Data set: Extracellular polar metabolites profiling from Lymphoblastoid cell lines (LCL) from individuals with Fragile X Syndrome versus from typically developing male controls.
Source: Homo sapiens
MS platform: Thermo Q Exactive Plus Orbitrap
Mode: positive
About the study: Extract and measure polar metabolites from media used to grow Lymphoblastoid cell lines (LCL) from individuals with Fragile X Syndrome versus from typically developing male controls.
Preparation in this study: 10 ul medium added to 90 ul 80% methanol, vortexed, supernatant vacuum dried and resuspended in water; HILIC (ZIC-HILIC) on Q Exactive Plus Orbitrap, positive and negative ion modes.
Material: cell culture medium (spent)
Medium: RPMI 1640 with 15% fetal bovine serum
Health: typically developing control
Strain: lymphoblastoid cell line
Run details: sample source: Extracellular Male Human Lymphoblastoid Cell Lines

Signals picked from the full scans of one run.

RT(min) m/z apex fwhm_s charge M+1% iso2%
15.38 108.081 3.3e4 56 - - -
15.38 198.112 3.1e4 32 - - -
15.38 120.066 2.9e4 12 - - -
15.38 232.169 2.7e4 28 - - -
15.38 150.055 2.3e4 22 - - -
15.41 292.908 3.7e4 39 - - -
15.41 114.104 2.8e4 38 - - -
15.41 134.060 2.4e4 16 - - -
15.41 113.103 2.1e4 13 - - -
15.43 74.100 1.2e5 9 - - -
15.43 108.057 4.4e4 29 - - -
15.43 172.112 2.9e4 67 - - -
15.43 187.108 2.4e4 19 - - -
15.43 206.154 2.3e4 16 - - -
15.43 201.160 2.2e4 15 - - -
15.46 156.918 2.8e4 18 - - -
15.46 242.907 2.6e4 23 - - -
15.46 236.164 2.6e4 34 - - -
15.46 211.133 2.1e4 7 - - -
15.46 175.131 2.1e4 12 - - -
15.50 151.600 4.0e4 23 - - -
15.50 184.169 3.1e4 114 - - -
15.50 170.154 2.6e4 10 - - -
15.53 130.155 6.3e4 34 - - -
15.53 178.086 3.5e4 110 - - -
15.53 216.878 2.5e4 25 - - -
15.53 127.075 2.3e4 15 - - -
15.55 124.041 1.1e5 23 - - -
15.55 122.060 2.8e4 56 - - -
15.55 279.101 2.5e4 10 - - -
15.58 251.200 3.8e4 15 - - -
15.58 215.157 3.4e4 35 - - -
15.58 164.128 3.0e4 10 - - -
15.58 244.902 2.6e4 23 - - -
15.60 149.096 3.2e4 25 - - -
15.60 185.117 2.9e4 20 - - -
15.60 154.097 2.9e4 66 - - -
15.60 219.983 2.5e4 9 - - -
15.60 284.961 2.4e4 20 - - -
15.60 164.070 2.1e4 13 - - -
